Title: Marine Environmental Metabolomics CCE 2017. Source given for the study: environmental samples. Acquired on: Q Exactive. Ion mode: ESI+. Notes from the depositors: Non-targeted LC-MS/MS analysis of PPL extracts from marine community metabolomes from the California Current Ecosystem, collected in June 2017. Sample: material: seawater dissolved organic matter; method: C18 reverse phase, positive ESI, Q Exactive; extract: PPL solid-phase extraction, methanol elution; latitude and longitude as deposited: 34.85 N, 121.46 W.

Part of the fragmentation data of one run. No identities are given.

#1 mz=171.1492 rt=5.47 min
171.149 100
89.071 70
83.086 11

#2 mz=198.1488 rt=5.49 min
198.149 100
180.138 50
152.144 14
95.086 8
180.111 5
110.097 5
109.101 4
107.086 4
79.055 4
124.075 2
138.091 2
170.154 2
81.070 2
134.105 2
144.966 2
152.071 2
93.070 2
121.101 2
126.956 1
152.107 1
137.096 1
112.076 1
138.100 1
162.100 1
83.086 1
166.123 1
110.104 1
180.175 1

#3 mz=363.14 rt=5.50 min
363.143 100
345.171 41
299.164 38
345.133 38
299.128 30
317.175 30
317.139 28
327.160 28
271.133 25
281.154 25
243.139 24
257.153 19
211.112 19
253.123 19
257.117 18
327.122 18
229.122 18
271.169 16
157.102 16
171.117 16
185.133 15
183.117 15
253.159 15
197.132 15
303.123 15
215.107 15
255.137 15
285.149 14

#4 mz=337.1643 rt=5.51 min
337.164 100
319.154 77
273.148 67
301.143 46
291.159 43
319.118 36
231.138 34
273.113 32
291.123 32
245.117 30
259.133 30
217.122 30
255.138 29
213.128 27
245.154 27
159.117 26
185.133 26
171.117 25
107.086 25
203.107 23
145.101 23
187.112 23
231.101 23
227.143 23
199.112 22
161.096 22
173.096 22
201.128 22

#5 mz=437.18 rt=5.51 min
437.185 100
419.171 72
401.158 58
373.165 50
355.154 40
391.180 35
313.143 29
327.159 29
267.137 26
285.149 25
309.148 24
123.081 23
119.086 23
383.148 23
281.153 23
255.138 22
359.150 22
243.138 22
107.086 21
331.153 21
341.139 21
345.171 21
215.107 21
253.122 20
239.108 20
271.133 20
187.112 19
283.133 19

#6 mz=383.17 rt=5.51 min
319.155 100
301.143 94
347.149 93
365.160 92
259.133 53
273.149 51
305.138 48
245.117 47
217.122 47
329.139 43
291.159 42
121.065 42
187.112 41
287.128 41
203.107 40
189.091 40
255.138 39
337.165 39
227.107 38
109.065 38
215.107 37
241.123 37
319.118 36
123.080 35
145.101 35
173.096 35
383.166 35
165.091 35

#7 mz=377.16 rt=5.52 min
377.159 100
359.150 39
313.143 35
331.155 30
341.139 23
285.148 22
267.138 18
271.133 16
295.133 15
157.102 15
313.180 14
359.189 14
299.128 13
243.138 13
229.122 13
225.127 13
341.176 13
197.132 12
253.122 12
257.153 12
119.086 12
317.139 11
239.107 11
107.086 11
239.143 11
211.112 10
95.049 10
215.107 10

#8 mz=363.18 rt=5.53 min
363.183 100
345.172 61
299.164 53
299.128 51
345.134 48
317.139 43
327.160 40
317.175 36
271.133 34
327.123 26
281.153 25
257.154 25
171.117 25
257.118 24
229.122 24
253.123 22
243.138 22
157.101 22
119.086 22
107.086 20
183.117 20
285.146 20
255.138 20
187.111 19
285.117 19
159.117 19
271.169 18
227.144 18

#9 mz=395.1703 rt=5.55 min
395.170 100
331.154 75
377.160 75
313.143 64
359.150 59
285.148 48
349.165 44
271.133 39
303.159 35
317.138 33
289.144 31
171.117 30
243.138 30
341.139 29
267.138 28
229.122 26
189.091 24
257.117 24
257.154 24
211.113 24
161.096 23
299.127 23
135.080 23
83.049 22
225.128 22
173.096 22
157.101 22
109.065 21

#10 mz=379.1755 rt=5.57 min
379.176 100
315.159 59
361.166 58
343.155 41
297.148 40
333.170 32
361.127 31
315.123 29
269.153 28
333.133 27
255.138 25
241.123 24
269.119 21
325.144 21
287.160 21
287.128 20
229.123 19
157.102 19
227.107 19
213.127 18
301.144 18
171.117 18
199.113 18
273.146 17
145.101 17
243.138 17
173.096 16
227.143 16

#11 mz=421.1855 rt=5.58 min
421.186 100
403.181 38
385.165 37
357.170 37
403.128 28
357.133 21
339.159 21
311.164 21
343.154 19
329.139 19
297.148 18
269.154 18
375.185 18
95.049 17
375.140 17
367.154 16
361.165 16
311.127 16
315.159 16
329.175 15
133.101 15
107.086 15
109.065 15
225.128 15
301.142 14
251.145 14
145.101 14
279.139 14

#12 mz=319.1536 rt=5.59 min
319.155 100
301.144 43
273.149 38
255.138 32
171.117 20
213.128 20
227.144 19
157.101 19
283.133 17
231.138 17
227.107 16
185.096 16
185.133 16
199.112 15
301.180 15
259.133 15
273.114 15
145.101 15
241.122 13
107.086 13
164.071 13
109.065 13
147.081 12
119.086 12
105.070 12
135.081 12
159.117 12
301.111 12

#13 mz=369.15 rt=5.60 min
305.138 100
287.128 87
351.145 86
333.133 69
259.133 57
333.170 54
323.147 54
369.149 53
245.117 51
277.143 46
291.123 45
203.107 45
231.138 44
171.117 43
109.065 41
199.112 39
159.117 38
145.101 37
287.164 37
161.097 36
315.122 36
305.174 35
227.107 35
315.159 34
189.091 34
121.101 34
213.128 34
217.122 33

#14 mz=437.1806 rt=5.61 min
437.184 100
419.170 48
373.166 39
401.156 36
327.159 35
355.154 31
391.177 29
359.150 26
309.148 24
313.143 22
295.133 21
161.097 20
383.144 20
337.143 19
267.138 19
95.049 19
227.107 19
147.081 18
107.086 18
331.154 18
109.065 18
299.127 17
253.124 17
173.096 17
177.091 17
123.081 17
229.123 17
377.159 17

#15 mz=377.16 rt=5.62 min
377.159 100
359.149 33
313.143 31
331.154 26
285.148 19
341.138 17
359.188 15
267.138 14
271.133 13
225.129 13
295.132 12
253.122 11
313.179 11
243.138 11
341.177 10
299.128 10
229.123 10
173.096 10
133.101 10
239.144 10
183.117 9
317.138 9
119.086 9
171.117 9
269.154 9
295.169 9
257.153 8
203.106 8

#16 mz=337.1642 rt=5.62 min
337.164 100
319.154 73
273.148 58
301.143 47
291.159 38
245.153 33
217.123 32
291.122 31
319.117 31
231.138 29
245.117 29
255.138 28
273.112 28
259.133 28
159.117 25
161.096 25
187.112 23
227.143 23
203.106 22
171.117 22
231.102 22
157.101 22
145.101 21
185.132 20
175.112 20
83.049 19
213.127 19
173.096 19

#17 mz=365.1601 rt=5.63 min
365.159 100
301.143 77
347.150 70
329.138 51
319.155 48
283.133 43
255.138 42
273.148 32
259.133 29
329.175 29
287.128 27
241.123 26
347.187 25
171.117 24
257.154 22
145.101 21
301.179 21
185.133 21
157.101 20
199.112 20
213.128 20
107.086 19
203.106 19
231.137 18
227.144 18
283.169 18
215.107 18
311.128 18

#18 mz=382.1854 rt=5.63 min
319.154 100
347.149 99
365.160 87
301.143 86
273.149 56
329.138 53
265.227 49
259.133 46
287.127 46
305.139 46
337.165 44
351.229 43
161.096 41
231.138 39
365.115 39
231.102 38
123.081 38
255.137 38
217.122 36
213.128 36
283.133 35
83.049 35
145.101 35
227.108 35
241.123 34
119.086 34
173.096 34
147.081 33

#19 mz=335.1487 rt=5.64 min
335.148 100
317.139 47
271.133 37
289.144 37
243.138 33
317.175 25
229.122 20
299.127 19
299.164 17
271.169 17
257.117 16
159.117 15
225.128 15
157.101 14
183.117 14
171.117 13
201.127 13
253.123 13
145.101 13
119.086 13
109.065 13
187.112 13
275.128 13
289.180 13
215.107 13
197.132 13
173.096 12
215.142 12

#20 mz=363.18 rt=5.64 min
363.181 100
345.171 51
345.134 40
299.164 40
317.138 37
299.128 33
327.159 33
317.175 33
271.133 30
243.138 25
171.117 25
281.154 22
257.154 22
229.122 20
211.112 20
225.129 19
271.164 19
257.117 18
157.101 17
183.116 17
327.123 17
285.117 17
253.123 17
161.097 16
289.143 16
185.133 16
281.117 16
173.096 15

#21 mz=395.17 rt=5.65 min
395.170 100
331.155 87
377.160 82
359.150 68
313.143 57
285.149 50
349.166 48
271.133 43
303.159 42
317.139 33
267.138 33
225.128 32
341.139 29
229.122 27
299.128 27
335.149 27
289.144 27
243.138 26
287.164 26
253.123 25
173.096 24
157.102 24
171.117 23
257.154 23
189.091 22
215.107 22
161.097 21
121.101 21

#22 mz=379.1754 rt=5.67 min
379.175 100
361.166 62
315.159 49
343.155 37
297.148 34
361.128 30
269.154 29
333.133 26
315.123 23
273.149 23
287.164 20
333.171 20
301.144 20
199.112 20
255.139 20
241.122 19
287.128 19
157.101 18
229.122 18
227.107 18
325.144 18
213.128 17
319.155 17
171.118 16
119.086 16
269.118 15
107.086 15
185.133 15

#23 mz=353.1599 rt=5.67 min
353.159 100
335.149 91
289.143 70
317.138 61
243.138 49
307.154 49
271.133 45
229.123 38
261.148 36
187.112 34
275.128 33
215.107 30
247.133 29
201.128 27
159.117 26
293.138 26
317.175 24
157.101 23
123.081 22
335.186 22
119.085 22
299.127 22
161.097 21
257.118 21
149.096 21
107.086 21
189.091 21
245.154 20

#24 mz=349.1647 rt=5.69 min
349.165 100
331.155 74
303.159 59
285.148 57
267.175 39
313.143 39
243.138 33
257.153 32
331.118 28
313.180 28
173.096 26
285.184 25
215.107 25
267.139 25
183.117 25
239.143 25
157.101 25
229.122 24
271.133 23
289.144 23
225.129 22
257.117 22
285.113 21
187.112 21
197.133 20
243.102 20
201.128 20
211.149 20

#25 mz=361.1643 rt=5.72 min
361.165 100
343.155 24
315.159 18
297.148 18
325.144 14
269.154 14
181.086 10
255.138 9
157.102 9
317.137 8
209.133 8
105.070 8
273.148 8
343.193 8
301.145 7
287.165 7
185.096 7
279.138 7
227.143 7
119.086 7
145.102 7
343.118 7
269.118 7
283.134 7
159.081 6
83.049 6
107.086 6
241.123 6

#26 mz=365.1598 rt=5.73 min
365.159 100
301.143 64
347.150 62
329.138 46
319.155 44
255.138 33
347.187 32
273.149 30
241.122 29
259.133 27
329.176 27
283.133 26
301.180 25
213.128 23
171.117 21
287.128 21
199.112 21
173.097 20
157.102 19
257.154 19
305.139 18
107.086 18
283.169 18
185.132 18
227.107 17
187.111 17
217.123 17
161.096 16

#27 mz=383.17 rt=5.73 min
319.154 100
347.150 88
301.143 87
365.158 85
273.149 72
191.107 53
383.169 51
259.133 48
173.096 45
329.139 42
149.096 39
305.139 37
219.102 37
283.133 37
255.138 36
337.166 36
231.139 35
189.091 35
109.065 34
291.160 34
287.128 33
241.124 32
177.091 32
217.122 32
245.118 32
161.097 31
213.128 31
133.101 30

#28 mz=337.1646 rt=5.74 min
337.165 100
319.155 82
273.149 62
301.143 50
291.159 45
231.138 39
245.154 33
319.118 29
175.112 29
203.107 28
255.138 28
217.123 28
259.132 28
157.101 28
145.101 28
171.117 27
291.123 27
227.143 26
185.133 26
107.086 26
213.128 25
173.096 24
199.112 24
273.113 24
133.101 24
277.143 23
231.102 23
245.117 23

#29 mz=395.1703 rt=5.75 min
395.170 100
377.160 88
331.154 79
359.149 59
313.143 58
285.148 46
349.166 43
271.133 36
317.139 35
303.159 32
341.138 29
289.144 28
229.122 28
267.138 26
171.117 26
225.128 26
295.132 25
299.128 25
187.112 25
215.107 25
257.154 25
335.150 23
243.138 23
257.118 23
157.102 22
159.117 22
211.113 22
163.076 21

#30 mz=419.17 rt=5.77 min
419.169 100
401.155 24
355.153 16
373.164 12
401.198 11
383.146 10
355.188 10
309.148 10
313.143 9
337.145 9
327.159 9
107.086 9
109.065 8
295.133 8
267.138 8
225.128 8
159.117 7
281.154 7
161.096 7
383.188 7
285.149 7
135.081 7
157.101 7
145.102 7
337.180 7
121.101 7
357.170 7
95.086 7

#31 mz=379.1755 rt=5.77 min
379.175 100
361.165 60
315.159 60
343.155 46
333.171 32
297.148 32
269.154 30
255.138 27
361.128 26
287.164 25
333.133 23
315.123 23
273.149 22
241.123 22
171.117 21
301.144 19
151.075 18
287.128 18
157.102 18
227.143 18
325.144 17
229.122 17
259.133 17
109.065 16
213.128 16
159.081 16
209.133 16
107.086 16

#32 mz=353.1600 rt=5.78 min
353.159 100
289.143 89
335.149 84
317.139 66
307.154 54
271.133 51
243.139 44
229.123 43
275.128 39
247.132 33
261.149 33
201.128 32
173.096 31
335.186 31
159.117 29
299.128 28
215.107 26
293.139 26
171.117 25
187.112 25
185.133 24
157.101 24
317.174 24
257.117 24
109.065 23
175.112 23
203.107 23
119.086 22

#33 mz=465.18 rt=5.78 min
447.157 100
401.154 92
123.081 68
429.153 62
107.086 60
189.091 57
165.091 53
147.081 52
119.086 52
161.096 52
419.173 51
135.081 50
447.346 50
149.096 50
187.112 50
429.196 47
401.199 47
133.101 47
175.076 46
95.086 46
383.187 45
145.101 45
241.123 45
383.150 45
447.212 45
109.065 44
95.049 43
211.112 42

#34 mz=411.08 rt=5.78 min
175.008 100
347.150 83
393.151 82
375.140 79
245.084 65
329.138 62
301.143 58
333.134 57
365.161 56
241.123 56
137.060 54
109.065 53
139.030 49
287.128 48
329.176 48
393.200 44
283.132 44
107.085 44
227.107 41
217.122 41
315.160 41
375.188 41
327.056 40
213.128 40
315.122 40
347.187 40
255.139 40
119.086 40

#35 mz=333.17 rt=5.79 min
333.170 100
315.159 49
269.154 30
287.164 30
287.128 24
283.108 23
315.123 20
241.123 19
241.097 18
157.101 18
297.149 17
241.159 17
183.117 17
119.086 17
269.118 17
213.128 16
227.106 16
159.117 15
145.101 15
199.112 14
185.133 14
227.144 13
171.117 13
133.101 12
255.139 12
259.133 12
185.096 11
135.081 11

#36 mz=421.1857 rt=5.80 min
421.186 100
403.178 44
357.171 36
385.165 28
311.164 25
339.160 25
297.148 23
109.065 18
375.183 17
375.140 17
403.136 17
343.155 17
255.139 16
367.155 15
315.159 15
269.118 15
293.154 14
329.141 14
133.101 14
329.170 14
283.133 14
173.097 14
311.128 14
283.169 13
215.108 13
157.102 13
357.133 13
225.128 13

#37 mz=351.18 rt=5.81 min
351.180 100
333.171 72
333.133 69
305.138 67
315.159 62
287.128 61
287.164 58
245.117 43
259.133 43
241.123 41
231.138 39
315.122 39
269.154 39
273.148 38
187.112 34
217.123 34
213.128 34
171.117 33
145.101 31
227.143 31
159.117 30
243.138 29
305.175 29
119.086 29
273.114 28
157.101 28
175.112 28
121.101 27

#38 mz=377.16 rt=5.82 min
377.159 100
359.150 36
313.143 29
331.154 25
285.149 20
341.139 19
359.188 18
267.138 16
225.129 14
295.132 13
243.139 13
313.180 13
341.176 12
271.133 12
269.154 11
173.096 11
183.117 11
229.123 10
239.143 10
161.096 10
317.139 10
133.102 10
171.118 10
299.127 10
119.086 9
257.155 9
299.165 9
217.123 9

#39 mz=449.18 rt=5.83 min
449.180 100
431.165 34
385.164 22
339.160 19
403.175 18
413.152 16
367.196 15
367.155 15
417.157 14
279.138 14
107.086 13
83.050 13
95.086 13
325.143 13
161.097 13
157.101 12
105.070 12
133.102 12
447.348 12
145.101 12
109.065 12
255.138 11
121.065 11
293.154 11
343.157 11
281.153 11
93.070 11
119.086 10

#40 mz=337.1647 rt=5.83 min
337.164 100
319.155 77
273.149 65
301.143 53
291.159 51
245.154 36
231.138 34
259.133 32
255.138 31
227.144 28
171.117 28
185.133 27
245.117 26
145.102 25
291.123 25
213.128 25
203.107 25
231.103 25
319.117 24
277.142 23
119.086 23
217.123 23
187.112 23
173.097 23
157.101 22
199.112 22
107.086 21
273.113 21

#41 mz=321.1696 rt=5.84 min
321.170 100
303.159 54
257.154 42
275.128 33
285.149 32
275.165 31
303.123 31
257.118 24
215.108 23
164.071 22
187.112 22
229.123 22
173.097 20
145.101 20
215.143 19
159.117 19
243.139 18
157.102 17
171.117 16
229.159 16
201.128 16
261.148 16
109.065 16
107.086 16
161.096 15
201.091 14
197.133 14
185.133 13

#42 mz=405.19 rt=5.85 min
405.193 100
387.136 46
387.186 46
341.176 46
369.171 37
313.143 34
341.139 32
359.147 29
359.189 29
295.133 28
323.164 26
267.138 22
281.153 22
183.117 22
327.160 21
369.132 21
285.148 21
105.070 20
173.097 20
313.180 19
253.123 19
171.117 19
109.065 19
213.128 18
299.164 18
157.101 18
295.169 17
93.070 17

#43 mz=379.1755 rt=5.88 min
379.175 100
361.166 79
315.159 66
343.155 56
333.171 41
297.148 39
269.154 35
361.127 28
255.138 27
273.149 26
171.117 26
287.128 25
229.123 25
287.164 24
333.133 24
107.086 23
301.144 23
319.156 22
183.117 22
157.102 21
217.122 21
315.123 21
227.143 21
227.108 20
271.169 20
213.127 19
215.107 18
173.096 18

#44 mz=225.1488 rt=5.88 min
85.029 100
207.138 100
123.117 59
225.149 27
151.076 12
121.101 8
107.086 7
167.107 7
149.096 7
125.096 6
139.112 5
81.070 4
109.101 3
109.065 3
141.091 3
179.107 3
95.086 3
123.081 3
189.127 3
165.091 2
137.060 2
183.138 2
119.086 2
165.127 2

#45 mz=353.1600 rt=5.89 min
335.149 100
353.159 96
289.144 92
317.138 82
307.153 62
243.138 59
271.133 59
229.123 50
275.128 44
247.133 38
335.186 36
187.112 34
201.128 32
293.138 31
145.101 31
317.175 31
261.149 31
257.117 31
299.128 30
233.118 30
121.101 29
107.086 28
171.117 28
215.107 28
157.101 27
271.169 26
177.091 26
205.122 26

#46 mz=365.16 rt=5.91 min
365.159 100
347.150 57
301.143 51
329.138 40
319.154 39
273.149 28
255.138 28
241.123 27
329.175 27
283.133 26
347.186 26
135.080 24
301.179 22
259.133 22
171.117 21
287.128 21
157.101 21
213.128 21
159.117 20
305.139 19
283.169 18
199.112 18
245.154 18
231.137 18
145.101 18
107.086 17
257.154 17
187.112 16

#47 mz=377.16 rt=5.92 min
377.159 100
359.149 36
313.143 31
331.154 30
285.148 19
341.139 16
359.187 16
267.138 15
295.132 15
271.133 15
341.176 13
239.144 12
313.180 11
229.122 11
157.102 11
299.128 11
171.117 10
317.139 10
257.153 10
253.123 10
169.101 9
183.117 9
243.138 9
107.086 9
331.191 9
295.170 9
303.159 8
199.112 8

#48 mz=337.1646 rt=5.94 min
337.165 100
319.155 78
273.149 63
301.144 52
291.159 43
245.154 37
255.138 32
259.133 30
171.117 29
231.139 28
189.091 27
217.123 27
213.127 26
227.143 26
173.096 26
145.102 23
185.133 23
245.118 23
203.107 23
199.112 22
291.123 22
157.101 21
119.086 21
107.086 21
133.102 19
277.143 19
159.117 19
161.096 18

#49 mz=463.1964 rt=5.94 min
463.203 100
445.187 44
427.171 32
399.183 31
381.169 30
447.349 27
417.195 27
109.065 26
119.086 24
145.101 24
95.049 23
335.165 22
157.101 21
297.148 20
83.049 20
123.081 20
348.180 20
107.085 19
311.164 19
187.112 19
189.091 19
135.081 18
239.107 18
353.177 18
409.164 18
177.091 18
199.112 18
339.160 17

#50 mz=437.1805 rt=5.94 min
437.180 100
373.164 41
419.167 37
401.155 27
327.160 23
355.153 20
391.175 20
107.086 18
105.070 17
383.190 16
313.144 16
309.148 15
285.149 15
177.091 15
359.149 15
271.132 15
199.112 14
281.154 14
345.171 14
225.128 14
227.107 14
135.081 14
401.199 14
341.139 14
83.049 14
93.070 14
121.101 14
171.117 14

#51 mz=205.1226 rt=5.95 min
205.123 100
159.117 11
187.112 10
145.101 8
163.112 5
131.086 4
177.128 3
105.070 3
159.081 3
119.086 2
135.117 2
147.081 2
121.101 2
117.070 2
187.076 2
121.065 2
107.085 2
133.101 2
177.091 2
135.081 2
145.065 2
161.096 1
163.076 1
149.096 1
144.093 1
93.070 1
149.060 1
91.054 1
